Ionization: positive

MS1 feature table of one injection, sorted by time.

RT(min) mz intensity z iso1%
4.10 546.674 1.1e5 2 60
4.10 541.167 1.0e5 - -
4.10 535.329 1.0e5 - -
4.10 650.177 9.8e4 - -
4.10 538.163 9.8e4 - -
4.10 654.179 8.0e4 - -
4.10 546.842 8.0e4 - -
4.10 806.978 7.4e4 - -
4.10 549.526 7.4e4 - -
4.10 549.684 7.2e4 - -
4.10 758.961 6.6e4 - -
4.10 541.338 6.5e4 - -
4.10 646.576 6.3e4 - -
4.10 799.991 5.4e4 - -
4.10 329.542 5.0e4 - -
4.10 285.515 4.7e4 - -
4.10 415.252 4.7e4 - -
4.10 548.169 1.3e5 - -
4.10 658.782 1.3e5 - -
4.10 665.021 1.3e5 - -
4.10 810.998 1.2e5 - -
4.10 658.583 1.1e5 - -
4.10 552.173 1.1e5 - -
4.10 542.670 1.0e5 - -
4.10 658.982 9.5e4 - -
4.10 802.474 9.2e4 2 57
4.10 661.014 9.2e4 - -
4.10 557.028 9.2e4 - -
4.10 554.026 8.7e4 - -
4.10 812.486 8.2e4 - -
4.10 661.785 7.2e4 - -
4.10 671.389 6.9e4 - -
4.10 555.318 6.7e4 - -
4.10 314.866 5.6e4 - -
4.10 768.464 5.3e4 - -
4.10 482.301 4.4e4 - -
4.11 673.830 1.3e5 - -
4.11 673.225 1.3e5 - -
4.11 667.588 1.2e5 - -
4.11 557.513 1.2e5 3 92
